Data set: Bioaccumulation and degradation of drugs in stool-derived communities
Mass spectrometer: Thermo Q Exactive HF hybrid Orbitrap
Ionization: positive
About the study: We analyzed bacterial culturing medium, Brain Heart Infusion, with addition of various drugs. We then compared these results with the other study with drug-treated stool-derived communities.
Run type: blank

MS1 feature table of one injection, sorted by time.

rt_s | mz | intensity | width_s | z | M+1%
104 | 487.2188 | 6.2e4 | 3 | - | -
104 | 142.0041 | 6.2e4 | 37 | - | -
104 | 204.1233 | 5.7e4 | 19 | - | -
104 | 139.0947 | 5.5e4 | 5 | - | -
104 | 184.1335 | 4.5e4 | 4 | - | -
104 | 292.2845 | 3.9e4 | 3 | - | -
104 | 244.1545 | 3.7e4 | 4 | - | -
104 | 137.0459 | 9.3e4 | 3 | - | -
104 | 227.1641 | 8.0e4 | 5 | - | -
104 | 232.9888 | 7.9e4 | 19 | - | -
104 | 119.0857 | 5.1e4 | 7 | - | -
104 | 214.9709 | 4.9e4 | 5 | - | -
104 | 272.2586 | 4.9e4 | 16 | - | -
104 | 149.1113 | 4.7e5 | 4 | - | -
104 | 235.1692 | 7.5e4 | 21 | - | -
104 | 177.1485 | 5.6e4 | 8 | - | -
104 | 369.3476 | 5.3e4 | 5 | - | -
104 | 150.0914 | 5.1e4 | 2 | - | -
104 | 203.1263 | 4.4e4 | 13 | - | -
104 | 214.1155 | 3.8e4 | 5 | - | -
105 | 136.0482 | 1.9e5 | 3 | - | -
105 | 214.1453 | 1.6e5 | 10 | - | -
105 | 172.1192 | 1.5e5 | 3 | - | -
105 | 246.2428 | 1.2e5 | 10 | - | -
105 | 268.1041 | 1.1e5 | 4 | - | -
105 | 143.1068 | 8.0e4 | 30 | - | -
105 | 227.2007 | 5.7e4 | 12 | - | -
105 | 155.0704 | 5.2e4 | 13 | - | -
105 | 170.0271 | 4.5e4 | 3 | - | -
105 | 152.1072 | 3.6e4 | 4 | - | -
105 | 252.1232 | 3.6e4 | 3 | - | -
105 | 115.0634 | 2.2e5 | 3 | - | -
105 | 139.0671 | 1.7e5 | 3 | - | -
105 | 252.9972 | 7.4e4 | 4 | - | -
105 | 157.1418 | 6.5e4 | 10 | - | -
105 | 124.0616 | 6.3e4 | 9 | - | -
105 | 211.1329 | 5.6e4 | 7 | - | -
106 | 139.1230 | 3.4e5 | 12 | - | -
106 | 118.0823 | 2.7e5 | 3 | - | -
106 | 214.0801 | 2.3e5 | 8 | - | -
106 | 214.0326 | 1.5e5 | 21 | - | -
106 | 343.2956 | 1.0e5 | 7 | - | -
106 | 182.1903 | 7.8e4 | 9 | - | -
106 | 201.9759 | 7.4e4 | 20 | - | -
106 | 218.9812 | 6.4e4 | 22 | - | -
106 | 183.1380 | 6.3e4 | 9 | - | -
106 | 113.1076 | 5.9e4 | 11 | - | -
106 | 254.1399 | 5.7e4 | 3 | - | -
106 | 249.1850 | 5.3e4 | 23 | - | -
106 | 123.1171 | 4.8e4 | 9 | - | -
106 | 137.0962 | 4.7e4 | 5 | - | -
106 | 332.0060 | 4.2e4 | 3 | - | -
106 | 190.0499 | 4.1e4 | 4 | - | -
106 | 213.1849 | 3.7e4 | 4 | - | -
106 | 125.1075 | 3.5e5 | 15 | - | -
106 | 175.1381 | 2.3e5 | 3 | - | -
106 | 233.1629 | 1.3e5 | 3 | - | -
106 | 279.2069 | 8.2e4 | 7 | - | -
106 | 112.0396 | 6.4e4 | 57 | - | -
106 | 438.3793 | 5.9e4 | 2 | - | -
106 | 155.1179 | 5.8e4 | 5 | - | -
106 | 248.0075 | 5.1e4 | 2 | - | -
106 | 157.1224 | 5.0e4 | 3 | - | -
107 | 80.0500 | 1.8e5 | 21 | - | -
107 | 98.5124 | 1.8e5 | 22 | - | -
107 | 83.0860 | 1.5e5 | 3 | - | -
107 | 218.2116 | 1.4e5 | 11 | - | -
107 | 152.0473 | 7.0e4 | 39 | - | -
107 | 146.0812 | 6.5e4 | 6 | - | -
107 | 401.2077 | 6.3e4 | 4 | - | -
107 | 61.0491 | 5.7e4 | 4 | - | -
107 | 143.9591 | 5.5e4 | 34 | - | -
107 | 299.3058 | 5.4e4 | 2 | - | -
107 | 170.9611 | 4.5e4 | 5 | - | -
107 | 88.1148 | 1.3e5 | 4 | - | -
107 | 193.9593 | 1.2e5 | 21 | - | -
107 | 364.1423 | 8.1e4 | 14 | - | -
107 | 179.1067 | 6.7e4 | 10 | - | -
107 | 144.1131 | 4.8e4 | 5 | - | -
107 | 95.0243 | 3.7e4 | 5 | - | -
107 | 440.1251 | 1.5e5 | 2 | - | -
107 | 438.1276 | 1.5e5 | 4 | - | -
107 | 138.1027 | 9.9e4 | 10 | - | -
107 | 124.0808 | 7.9e4 | 3 | - | -
107 | 174.1854 | 6.5e4 | 5 | - | -
107 | 134.1177 | 5.5e4 | 5 | - | -
107 | 139.0867 | 4.9e4 | 3 | - | -
107 | 93.0702 | 4.4e4 | 5 | - | -
108 | 139.0503 | 2.2e5 | 10 | - | -
108 | 77.0395 | 1.8e5 | 3 | - | -
108 | 214.0740 | 1.3e5 | 13 | - | -
108 | 160.9645 | 1.2e5 | 27 | - | -
108 | 211.1694 | 4.3e4 | 2 | - | -
108 | 214.1055 | 1.0e5 | 5 | - | -
108 | 139.1118 | 7.6e4 | 8 | - | -
108 | 143.1261 | 6.4e4 | 29 | - | -
108 | 296.2069 | 5.5e4 | 17 | - | -
108 | 266.1056 | 5.4e4 | 9 | - | -
108 | 294.2276 | 4.6e4 | 17 | - | -
108 | 300.2018 | 4.5e4 | 10 | - | -
